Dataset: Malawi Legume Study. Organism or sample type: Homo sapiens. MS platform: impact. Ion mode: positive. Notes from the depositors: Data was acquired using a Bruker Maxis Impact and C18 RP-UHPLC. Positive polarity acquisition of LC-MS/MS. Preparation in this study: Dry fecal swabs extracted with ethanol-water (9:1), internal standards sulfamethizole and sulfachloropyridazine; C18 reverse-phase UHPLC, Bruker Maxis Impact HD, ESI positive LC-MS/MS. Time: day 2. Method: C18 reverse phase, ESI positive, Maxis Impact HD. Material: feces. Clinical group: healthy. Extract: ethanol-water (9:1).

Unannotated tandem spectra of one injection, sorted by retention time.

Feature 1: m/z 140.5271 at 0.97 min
{80.9428, 272}
{84.9596, 239}
{110.9751, 283}
{113.0357, 272}
{113.9616, 272}
{115.0231, 348}
{116.0040, 337}
{116.9634, 196}
{119.0505, 272}
{125.9905, 326}
{131.9710, 272}
{137.0589, 283}
{138.0278, 1000}

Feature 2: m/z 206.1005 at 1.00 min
{118.0647, 63}
{132.0805, 46}
{143.0731, 44}
{144.0794, 54}
{146.0594, 233}
{147.0640, 28}
{159.0917, 61}
{170.0585, 33}
{188.0707, 1000}
{189.0748, 136}

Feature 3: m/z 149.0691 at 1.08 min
{99.0029, 700}
{105.0342, 760}
{126.9982, 480}
{130.0137, 320}
{130.0487, 460}
{130.0778, 640}
{132.0021, 1000}
{138.9855, 360}

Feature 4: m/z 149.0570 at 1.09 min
{95.9723, 51}
{105.0328, 120}
{123.1161, 63}
{125.0272, 78}
{132.0014, 51}
{132.1028, 69}
{135.0371, 87}
{144.9597, 51}
{149.0605, 1000}

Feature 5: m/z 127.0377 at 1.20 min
{83.0491, 70}
{84.9590, 849}
{95.0082, 84}
{110.0584, 68}
{127.0390, 1000}

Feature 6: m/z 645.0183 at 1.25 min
{114.9685, 500}
{127.0431, 556}
{240.0200, 426}
{245.1109, 481}
{256.8906, 481}
{267.0600, 629}
{300.9469, 444}
{330.1868, 611}
{336.7665, 407}
{351.8947, 518}
{386.9190, 463}
{390.8847, 389}
{390.9640, 407}
{407.0248, 315}
{419.4134, 463}
{436.2629, 518}
{437.0190, 611}
{468.8004, 315}
{470.0849, 389}
{472.1571, 481}
{472.8656, 629}
{474.0956, 426}
{477.3098, 370}
{492.8173, 315}
{496.3515, 352}
{498.9738, 407}
{500.8665, 426}
{514.9297, 370}
{537.1215, 648}
{540.0048, 315}
{546.1094, 1000}
{550.1277, 352}
{550.5206, 518}
{563.0485, 481}
{569.1539, 500}
{587.0151, 352}

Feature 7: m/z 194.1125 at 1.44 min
{93.0707, 326}
{130.9507, 279}
{131.0623, 198}
{132.1011, 407}
{135.0432, 1000}
{154.9428, 326}

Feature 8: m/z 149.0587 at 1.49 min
{87.0068, 75}
{99.0052, 72}
{105.0326, 103}
{108.0021, 56}
{109.9924, 75}
{128.0155, 106}
{129.9829, 78}
{131.9988, 125}
{132.0973, 131}
{145.0076, 88}
{149.0608, 1000}

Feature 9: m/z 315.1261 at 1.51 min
{83.0790, 54}
{98.0216, 49}
{105.0132, 54}
{105.0341, 140}
{149.0581, 1000}
{150.0604, 143}
{151.0766, 63}
{160.9867, 63}
{170.9950, 117}
{183.0409, 103}
{188.1306, 75}
{189.0529, 57}
{196.9154, 66}
{246.9366, 60}
{250.9330, 57}
{254.1903, 89}
{257.0026, 46}
{263.0795, 60}
{264.9075, 46}
{272.1320, 92}
{296.9030, 54}

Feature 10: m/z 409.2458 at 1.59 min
{98.0584, 28}
{126.0561, 108}
{129.1040, 43}
{149.0590, 31}
{155.0806, 37}
{195.1127, 87}
{196.0935, 37}
{197.8609, 33}
{211.8677, 44}
{213.1170, 24}
{214.1218, 52}
{215.1387, 535}
{216.1469, 52}
{229.8796, 24}
{234.9906, 40}
{237.7794, 47}
{262.0458, 35}
{264.9624, 51}
{279.0765, 31}
{295.1868, 29}
{299.1938, 33}
{312.1226, 35}
{312.1967, 214}
{313.1964, 45}
{323.2751, 27}
{330.9687, 28}
{338.8594, 32}
{342.3548, 48}
{354.0377, 33}
{372.9309, 37}
{374.9384, 32}
{385.8164, 25}
{395.6625, 45}
{400.8582, 28}
{406.3967, 65}
{409.2407, 1000}

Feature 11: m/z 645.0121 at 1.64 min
{213.0444, 396}
{220.0250, 396}
{268.9905, 354}
{282.0787, 375}
{314.1717, 354}
{335.0310, 500}
{337.8817, 708}
{339.1658, 333}
{362.9434, 438}
{368.3553, 438}
{378.0757, 500}
{399.9065, 771}
{407.2968, 792}
{412.0116, 438}
{437.9369, 396}
{438.0567, 438}
{461.8979, 542}
{465.7960, 479}
{488.2601, 521}
{498.1230, 667}
{504.7736, 333}
{507.3539, 521}
{507.8407, 438}
{540.2834, 500}
{554.3832, 521}
{554.4531, 792}
{556.9348, 438}
{578.5153, 354}
{598.6072, 667}
{634.7014, 479}
{645.0136, 1000}

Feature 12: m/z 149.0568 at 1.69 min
{84.9583, 81}
{105.0333, 303}
{108.9873, 71}
{112.0744, 81}
{122.0180, 81}
{128.0163, 67}
{132.0044, 145}
{139.0299, 115}
{149.0603, 1000}

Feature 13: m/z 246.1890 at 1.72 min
{86.0956, 1000}
{87.0990, 74}
{112.0823, 90}
{129.9864, 77}
{132.0975, 55}
{162.1618, 103}
{174.9919, 77}
{177.0090, 94}
{187.0894, 84}
{189.0606, 52}
{199.1551, 106}
{202.9034, 61}
{205.0096, 65}
{205.9991, 65}
{206.0251, 103}
{220.0284, 58}
{225.0040, 106}
{227.1071, 87}

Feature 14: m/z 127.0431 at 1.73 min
{82.0141, 61}
{83.0488, 53}
{84.9562, 69}
{97.0304, 66}
{102.9687, 153}
{108.0279, 74}
{108.0451, 148}
{109.0287, 48}
{120.9796, 43}
{127.0392, 1000}

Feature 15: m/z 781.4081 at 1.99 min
{187.1086, 532}
{188.1126, 91}
{199.1113, 55}
{200.1140, 96}
{201.1171, 69}
{203.0087, 81}
{209.0894, 51}
{229.1201, 69}
{270.1540, 49}
{278.1513, 87}
{283.1293, 71}
{313.1878, 55}
{354.2757, 51}
{355.1973, 191}
{441.2707, 71}
{480.9945, 79}
{490.4227, 51}
{492.5834, 75}
{536.3029, 53}
{553.2977, 163}
{561.9597, 51}
{570.8964, 53}
{577.2820, 69}
{583.7047, 59}
{599.3838, 57}
{631.9618, 55}
{637.5324, 65}
{644.0300, 51}
{653.3124, 57}
{656.6561, 79}
{661.1961, 67}
{681.2761, 51}
{726.1795, 63}
{763.4072, 75}
{772.1583, 75}
{781.4120, 1000}

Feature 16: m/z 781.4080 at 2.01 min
{141.0995, 56}
{169.0971, 90}
{169.1316, 31}
{171.1106, 33}
{181.0982, 85}
{187.1071, 297}
{199.1052, 141}
{202.1301, 34}
{209.0919, 87}
{227.1266, 39}
{229.1140, 55}
{279.1573, 47}
{282.1519, 29}
{293.3350, 43}
{330.1655, 33}
{339.1925, 34}
{355.1968, 215}
{356.1996, 63}
{358.0133, 29}
{367.1958, 86}
{368.2055, 102}
{437.8807, 38}
{498.2568, 31}
{519.2816, 31}
{533.8633, 33}
{546.4333, 33}
{553.2986, 148}
{554.2989, 44}
{596.3174, 39}
{611.4379, 31}
{614.8865, 32}
{630.5747, 38}
{641.5599, 47}
{643.0206, 33}
{754.6986, 34}
{781.4083, 1000}

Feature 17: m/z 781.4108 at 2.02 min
{147.0683, 26}
{157.0867, 33}
{162.0043, 28}
{168.8439, 30}
{169.0976, 39}
{171.0742, 27}
{171.1106, 97}
{181.0961, 111}
{187.1084, 286}
{199.1121, 61}
{209.0930, 57}
{227.1009, 42}
{252.1362, 42}
{258.1391, 58}
{268.1587, 30}
{296.1595, 26}
{355.1996, 93}
{363.1570, 28}
{367.1996, 89}
{368.2001, 45}
{427.2226, 51}
{472.9685, 50}
{486.2084, 47}
{488.0813, 33}
{500.0522, 33}
{511.9203, 28}
{514.1034, 49}
{547.5487, 28}
{553.3002, 59}
{561.8320, 28}
{590.3977, 36}
{595.3006, 71}
{645.6317, 35}
{724.2529, 36}
{725.0782, 36}
{781.4075, 1000}

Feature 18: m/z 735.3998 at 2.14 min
{115.0319, 85}
{138.0570, 77}
{141.1002, 68}
{167.1169, 77}
{169.0984, 101}
{178.9014, 66}
{186.0763, 66}
{195.1118, 101}
{197.1317, 131}
{200.1052, 82}
{266.1516, 282}
{274.1392, 159}
{303.0393, 85}
{337.2234, 175}
{338.2256, 85}
{365.1369, 79}
{365.2251, 85}
{368.9028, 104}
{371.1919, 636}
{372.2005, 238}
{417.0707, 66}
{462.2695, 88}
{487.4019, 93}
{530.2053, 96}
{537.1503, 77}
{551.6696, 66}
{567.0572, 77}
{573.0328, 101}
{579.2695, 107}
{610.7680, 66}
{612.2036, 74}
{643.1291, 74}
{645.2456, 82}
{664.3741, 104}
{727.2828, 85}
{735.3994, 1000}

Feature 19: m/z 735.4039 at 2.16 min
{145.0928, 34}
{151.1170, 32}
{169.0611, 66}
{169.0980, 159}
{177.0977, 40}
{186.0751, 53}
{197.1259, 55}
{204.0897, 50}
{211.0883, 42}
{266.1518, 202}
{274.1486, 37}
{313.9457, 45}
{337.2232, 46}
{338.2281, 42}
{365.2319, 59}
{367.1447, 41}
{371.1902, 635}
{372.1868, 70}
{374.2003, 51}
{441.0524, 45}
{455.6703, 38}
{462.1407, 40}
{471.4341, 59}
{514.0367, 37}
{521.0844, 43}
{530.3311, 41}
{548.9703, 40}
{583.0944, 42}
{584.7446, 34}
{616.2922, 47}
{664.3641, 57}
{668.1368, 34}
{684.6677, 37}
{688.1957, 36}
{688.7434, 38}
{735.4025, 1000}

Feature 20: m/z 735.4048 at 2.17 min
{126.0551, 56}
{141.1047, 49}
{159.0749, 43}
{169.1362, 50}
{171.1179, 39}
{173.9864, 37}
{177.0834, 54}
{196.1164, 39}
{215.0310, 40}
{227.0515, 63}
{256.1331, 70}
{266.1187, 40}
{266.1499, 90}
{274.1344, 325}
{294.1808, 79}
{327.8914, 43}
{337.1524, 39}
{365.1709, 43}
{365.2240, 109}
{371.1463, 54}
{371.1906, 600}
{372.1897, 44}
{403.0471, 42}
{423.1237, 39}
{492.9320, 62}
{567.3157, 49}
{570.1508, 63}
{570.5229, 57}
{588.5067, 52}
{590.8470, 40}
{633.6234, 39}
{647.4791, 43}
{648.5489, 47}
{679.3641, 53}
{718.3168, 39}
{735.4037, 1000}

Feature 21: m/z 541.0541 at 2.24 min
{108.0414, 48}
{129.0968, 44}
{144.1046, 42}
{155.9900, 55}
{156.0121, 454}
{157.0156, 68}
{158.0160, 42}
{187.0427, 40}
{190.0268, 33}
{195.0739, 31}
{231.9890, 37}
{242.0775, 41}
{254.0745, 42}
{258.1280, 34}
{270.9018, 45}
{270.9897, 52}
{271.0328, 1000}
{271.9112, 36}
{272.0351, 133}
{273.0244, 103}
{300.1121, 37}
{313.1728, 31}
{316.6866, 30}
{316.9983, 34}
{331.2123, 38}
{345.0032, 37}
{363.0090, 86}
{405.0259, 31}
{405.9493, 36}
{410.1794, 33}
{418.2087, 33}
{420.4745, 36}
{444.0709, 51}
{463.2625, 38}
{472.3956, 38}
{517.0399, 33}

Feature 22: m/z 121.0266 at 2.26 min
{96.9938, 132}
{97.9930, 61}
{103.0532, 262}
{104.0577, 43}
{109.0345, 38}
{112.9858, 52}
{116.0002, 72}
{121.0282, 1000}

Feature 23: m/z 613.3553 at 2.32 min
{110.0743, 111}
{138.0417, 87}
{171.1139, 198}
{181.0805, 87}
{199.1095, 299}
{217.1124, 97}
{239.0412, 115}
{261.1134, 97}
{296.6752, 90}
{298.1762, 205}
{298.1989, 118}
{299.2030, 115}
{316.1877, 118}
{327.0641, 87}
{346.0044, 87}
{354.7067, 111}
{357.3386, 111}
{361.9417, 87}
{369.2496, 163}
{371.0113, 90}
{386.9606, 97}
{387.2127, 115}
{387.9937, 153}
{390.8096, 104}
{397.2459, 278}
{401.2029, 101}
{406.9557, 87}
{413.2127, 90}
{446.9129, 115}
{456.9309, 90}
{472.0655, 177}
{507.9536, 97}
{518.4912, 160}
{554.4193, 122}
{564.2935, 104}
{613.3572, 1000}

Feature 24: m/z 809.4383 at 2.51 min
{115.0870, 42}
{169.0949, 133}
{172.1136, 58}
{181.0932, 43}
{185.0343, 40}
{199.1069, 56}
{201.0890, 48}
{201.1187, 97}
{204.0889, 100}
{213.1251, 113}
{215.1377, 307}
{268.1684, 49}
{282.1703, 38}
{286.1711, 42}
{337.9672, 42}
{339.2013, 55}
{368.2036, 98}
{383.2245, 169}
{425.0822, 40}
{499.1860, 61}
{569.7230, 45}
{574.2807, 66}
{581.3301, 78}
{582.3418, 72}
{585.5771, 75}
{621.4148, 55}
{641.6281, 43}
{644.0218, 53}
{646.9907, 40}
{652.6404, 42}
{657.8030, 53}
{690.7575, 40}
{713.2543, 40}
{759.9575, 53}
{791.6639, 43}
{809.4451, 1000}

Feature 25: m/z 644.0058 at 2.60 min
{126.0569, 84}
{127.0343, 90}
{130.0642, 71}
{197.1074, 90}
{256.2208, 71}
{304.9441, 68}
{311.0746, 71}
{337.1219, 100}
{357.0952, 81}
{369.8498, 106}
{374.8669, 87}
{377.0000, 71}
{399.9466, 84}
{406.3229, 90}
{407.9214, 94}
{424.1021, 123}
{440.8334, 87}
{448.8217, 87}
{477.9038, 90}
{498.8659, 100}
{510.2102, 74}
{515.9348, 74}
{525.5367, 106}
{526.2250, 90}
{543.5804, 103}
{545.7423, 77}
{555.4624, 77}
{562.7506, 90}
{565.2726, 94}
{569.7089, 71}
{571.7996, 74}
{574.1133, 71}
{590.9662, 81}
{630.5311, 81}
{641.3554, 84}
{644.0127, 1000}

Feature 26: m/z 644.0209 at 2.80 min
{75.0453, 585}
{116.0694, 683}
{169.0777, 829}
{201.1162, 658}
{212.9225, 561}
{213.1206, 951}
{214.1546, 634}
{225.0819, 683}
{273.1385, 634}
{287.9077, 902}
{295.0248, 780}
{305.1889, 561}
{344.9093, 561}
{361.0831, 805}
{376.9899, 610}
{382.8395, 756}
{387.0524, 756}
{406.8866, 731}
{414.1639, 731}
{418.1809, 585}
{428.9781, 585}
{455.8557, 707}
{460.8322, 829}
{461.0969, 585}
{475.8375, 805}
{475.9201, 634}
{476.1794, 683}
{483.8583, 585}
{484.0413, 683}
{512.8625, 634}
{518.7469, 634}
{532.8593, 707}
{564.4943, 683}
{565.4716, 756}
{595.2403, 780}
{640.9918, 1000}

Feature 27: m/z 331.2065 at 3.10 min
{119.9762, 91}
{135.0060, 55}
{146.0577, 68}
{149.0591, 260}
{172.9363, 58}
{174.8844, 65}
{176.0403, 68}
{177.0038, 62}
{177.0479, 88}
{200.8659, 104}
{201.1237, 75}
{220.9876, 91}
{238.0218, 62}
{240.0874, 68}
{248.8994, 71}
{251.0568, 81}
{258.0476, 68}
{262.9279, 58}
{263.0595, 68}
{265.9038, 101}
{265.9930, 97}
{269.1536, 55}
{276.9805, 55}
{283.1022, 71}
{286.0471, 65}
{286.1985, 91}
{291.0821, 71}
{293.2103, 58}
{294.2042, 68}
{295.9870, 110}
{306.0711, 97}
{306.9953, 81}
{312.9396, 140}
{322.1503, 78}
{329.1887, 224}
{331.2088, 1000}

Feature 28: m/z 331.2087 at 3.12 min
{77.0183, 49}
{99.1092, 52}
{105.0273, 43}
{120.0790, 61}
{141.0697, 54}
{149.0571, 187}
{159.0781, 34}
{173.0009, 36}
{198.1080, 50}
{209.0509, 40}
{228.0105, 47}
{234.0974, 45}
{238.0021, 47}
{241.1006, 38}
{242.0013, 50}
{247.8993, 49}
{253.1349, 70}
{255.1513, 36}
{257.1345, 32}
{264.9004, 72}
{267.1149, 32}
{270.0384, 65}
{279.9809, 38}
{284.9792, 50}
{285.1430, 40}
{285.9004, 59}
{287.1728, 50}
{289.0823, 45}
{289.1395, 59}
{290.8752, 43}
{293.9514, 38}
{301.0352, 43}
{304.9769, 56}
{329.1120, 50}
{329.1927, 94}
{331.2090, 1000}

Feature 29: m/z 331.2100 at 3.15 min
{96.0482, 14}
{101.0587, 17}
{104.0440, 16}
{105.0315, 15}
{121.0299, 21}
{128.0019, 12}
{130.0659, 17}
{149.0611, 22}
{170.0439, 26}
{212.0897, 18}
{219.9876, 13}
{229.0815, 12}
{229.1462, 22}
{229.9842, 13}
{233.0337, 15}
{241.0828, 28}
{248.2424, 20}
{256.9290, 13}
{266.0787, 17}
{269.9131, 15}
{271.0743, 14}
{272.9459, 16}
{275.9853, 23}
{281.9661, 19}
{298.0694, 16}
{299.0564, 28}
{301.1148, 25}
{308.8153, 17}
{308.9717, 13}
{317.0589, 25}
{320.6544, 16}
{322.0816, 26}
{323.1668, 16}
{323.8926, 20}
{329.1948, 139}
{331.2090, 1000}

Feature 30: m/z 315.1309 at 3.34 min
{82.0740, 61}
{84.0422, 78}
{84.9576, 55}
{105.0139, 69}
{124.9881, 50}
{148.0682, 53}
{149.0597, 1000}
{150.0637, 86}
{157.0720, 66}
{169.1209, 69}
{178.9967, 66}
{182.1021, 105}
{183.1369, 83}
{193.0811, 80}
{193.8988, 69}
{194.9308, 69}
{198.0856, 55}
{201.0450, 64}
{213.1038, 61}
{220.0257, 61}
{227.1166, 122}
{228.1359, 133}
{232.9353, 55}
{237.0287, 91}
{257.9368, 64}
{263.1144, 61}
{265.9165, 91}
{267.9412, 86}
{268.9169, 78}
{269.1338, 105}
{275.8839, 69}
{284.1953, 114}
{287.1361, 144}
{291.0721, 64}
{294.9267, 66}
{298.1256, 58}

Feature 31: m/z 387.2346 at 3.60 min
{77.0373, 101}
{97.0636, 82}
{99.1148, 140}
{139.0813, 93}
{169.0605, 132}
{170.0291, 117}
{173.1360, 82}
{174.9893, 97}
{179.0332, 109}
{182.1101, 113}
{195.1180, 93}
{197.0438, 82}
{239.0356, 89}
{245.0628, 97}
{256.9899, 101}
{272.9840, 82}
{273.1949, 101}
{284.9195, 78}
{296.8677, 93}
{297.1913, 89}
{300.1584, 105}
{301.1101, 86}
{309.0294, 117}
{310.0606, 89}
{314.9421, 93}
{324.8134, 93}
{330.8366, 78}
{335.2365, 93}
{351.9889, 97}
{353.2507, 82}
{363.0595, 109}
{364.0827, 89}
{367.1797, 74}
{371.2682, 292}
{372.2552, 78}
{387.2378, 1000}

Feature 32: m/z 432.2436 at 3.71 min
{84.0561, 88}
{86.0961, 71}
{121.1017, 84}
{126.0987, 84}
{135.1120, 71}
{151.1114, 88}
{164.1554, 81}
{173.1241, 78}
{189.0046, 84}
{195.0439, 132}
{224.9387, 88}
{230.9426, 84}
{246.1051, 84}
{252.0531, 88}
{258.1197, 88}
{263.2026, 88}
{269.1082, 105}
{271.1135, 74}
{277.9971, 74}
{293.2366, 84}
{296.9560, 115}
{300.1305, 125}
{304.1248, 159}
{308.9238, 112}
{311.1923, 81}
{326.1532, 88}
{327.8631, 112}
{350.2174, 74}
{358.9247, 115}
{397.9218, 112}
{406.6867, 74}
{408.8731, 81}
{412.2132, 108}
{414.2299, 206}
{430.1489, 162}
{432.2409, 1000}

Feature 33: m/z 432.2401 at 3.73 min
{101.0585, 89}
{129.1033, 116}
{132.0085, 156}
{139.1110, 129}
{144.0075, 99}
{145.1032, 99}
{164.0738, 106}
{167.0779, 116}
{188.1186, 103}
{197.0567, 86}
{205.1521, 93}
{222.0931, 99}
{231.9552, 83}
{234.9216, 96}
{237.0540, 103}
{240.1046, 185}
{258.1158, 185}
{269.0828, 106}
{271.0357, 93}
{292.2202, 89}
{293.2153, 265}
{304.1209, 202}
{326.9894, 83}
{371.9817, 116}
{377.9859, 106}
{388.9059, 96}
{389.9610, 119}
{393.2051, 83}
{405.0152, 113}
{411.3015, 139}
{414.2226, 301}
{415.6571, 83}
{418.2529, 86}
{429.8476, 129}
{430.2193, 93}
{432.2435, 1000}

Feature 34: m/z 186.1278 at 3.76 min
{75.0262, 67}
{79.0215, 62}
{84.9401, 56}
{84.9603, 51}
{93.0333, 67}
{105.9396, 76}
{111.0545, 112}
{116.0019, 73}
{117.9818, 84}
{125.0563, 65}
{125.9886, 56}
{127.0945, 59}
{143.0880, 96}
{146.9734, 67}
{161.0934, 53}
{161.9699, 70}
{162.0137, 65}
{163.0042, 62}
{163.1155, 1000}
{163.9434, 70}
{174.9860, 87}
{181.1245, 239}
{181.1591, 56}
{181.9463, 51}
{183.1181, 67}
{186.1304, 126}

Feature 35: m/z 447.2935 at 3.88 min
{113.0589, 54}
{117.0906, 46}
{139.0339, 64}
{141.1058, 52}
{159.0300, 48}
{198.9093, 54}
{201.0112, 70}
{210.9132, 46}
{213.9920, 56}
{227.0047, 78}
{227.1226, 52}
{234.0651, 78}
{243.8707, 60}
{251.0792, 52}
{252.9664, 56}
{268.9431, 48}
{279.1669, 60}
{283.1082, 64}
{291.1923, 112}
{313.1223, 50}
{315.9920, 58}
{319.1025, 50}
{352.9441, 82}
{365.0548, 82}
{367.8606, 52}
{368.1934, 74}
{403.0526, 52}
{403.8604, 50}
{411.0566, 76}
{417.1189, 52}
{425.9731, 74}
{429.0338, 52}
{430.2623, 48}
{436.6816, 64}
{445.7003, 52}
{447.2874, 1000}

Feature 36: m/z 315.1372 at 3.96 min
{98.0694, 110}
{100.0854, 119}
{105.0349, 139}
{113.9616, 61}
{141.1001, 106}
{149.0207, 142}
{149.0583, 1000}
{150.0653, 300}
{163.0008, 90}
{164.8656, 68}
{170.0402, 97}
{171.1202, 71}
{178.0795, 61}
{179.1416, 61}
{199.1344, 77}
{212.1930, 65}
{213.0501, 94}
{225.0883, 68}
{228.1168, 81}
{238.1098, 77}
{238.9013, 103}
{242.9505, 87}
{245.0978, 81}
{252.9751, 68}
{255.1513, 110}
{260.1347, 87}
{266.9159, 135}
{280.0545, 113}
{287.2579, 77}
{289.1940, 65}
{294.0218, 90}
{298.1827, 100}
{299.1378, 110}
{301.0819, 74}
{313.1893, 65}
{315.1373, 129}

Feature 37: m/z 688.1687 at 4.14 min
{80.0528, 103}
{87.0466, 155}
{89.0580, 516}
{102.0686, 97}
{111.0705, 142}
{124.0804, 206}
{133.0857, 1000}
{143.0835, 116}
{144.0769, 190}
{146.0948, 200}
{148.1241, 100}
{155.0997, 416}
{168.1106, 110}
{175.0939, 145}
{177.1122, 465}
{179.0780, 123}
{199.1284, 232}
{210.1147, 106}
{212.1249, 100}
{221.1345, 190}
{234.1427, 113}
{243.1554, 339}
{254.1492, 161}
{262.1208, 97}
{277.8166, 100}
{299.1508, 100}
{307.1832, 103}
{372.1277, 106}
{399.0257, 106}
{511.8035, 119}
{528.9961, 119}
{553.6535, 103}
{611.1684, 168}
{614.5839, 106}
{616.5720, 113}
{686.6598, 119}

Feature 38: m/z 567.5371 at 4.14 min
{89.0584, 1000}
{102.0680, 432}
{124.0809, 547}
{131.0733, 115}
{133.0867, 628}
{142.0880, 144}
{146.0937, 236}
{155.1016, 190}
{164.1034, 242}
{166.0885, 213}
{168.1039, 95}
{177.1125, 712}
{190.1203, 164}
{193.1094, 109}
{197.9952, 101}
{208.1171, 173}
{210.1197, 271}
{211.1136, 92}
{221.1454, 271}
{243.1593, 199}
{247.1315, 118}
{251.0765, 138}
{251.1523, 95}
{254.1429, 98}
{265.1404, 121}
{280.1499, 109}
{325.6804, 95}
{352.8538, 118}
{355.2637, 124}
{480.5799, 101}
{481.2492, 112}
{492.8786, 115}
{514.3132, 127}
{522.0312, 156}
{553.3160, 95}
{565.3503, 121}

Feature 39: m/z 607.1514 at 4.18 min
{80.0557, 286}
{89.0586, 821}
{102.0644, 169}
{124.0791, 172}
{133.0850, 1000}
{144.0774, 576}
{146.0951, 159}
{166.0923, 469}
{168.1103, 245}
{175.0985, 231}
{177.1113, 697}
{188.1014, 314}
{210.1182, 510}
{221.1391, 483}
{232.1309, 334}
{235.7945, 186}
{254.1477, 155}
{260.8735, 141}
{262.1260, 152}
{279.8172, 186}
{298.1770, 234}
{298.6744, 179}
{303.9131, 145}
{320.6795, 179}
{323.8450, 214}
{327.3761, 148}
{336.6852, 148}
{419.2496, 159}
{442.2744, 141}
{507.2776, 152}
{569.3273, 145}
{590.3297, 152}
{603.7432, 148}

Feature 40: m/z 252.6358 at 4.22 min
{85.0285, 61}
{87.9903, 41}
{109.0560, 52}
{133.0634, 52}
{144.0912, 79}
{157.0180, 52}
{157.1038, 57}
{165.9991, 70}
{168.0216, 55}
{169.1028, 46}
{171.1151, 61}
{173.0901, 81}
{178.0791, 48}
{183.0532, 46}
{188.1461, 41}
{190.9504, 48}
{193.0220, 61}
{193.0939, 48}
{193.1206, 55}
{195.0662, 72}
{205.1031, 74}
{213.0263, 44}
{213.0892, 48}
{214.1098, 124}
{214.7979, 72}
{216.0693, 70}
{217.0930, 46}
{223.1130, 262}
{223.2577, 70}
{225.1327, 46}
{232.1241, 435}
{241.1286, 1000}
{246.0966, 70}
{250.1348, 384}
{251.1194, 74}
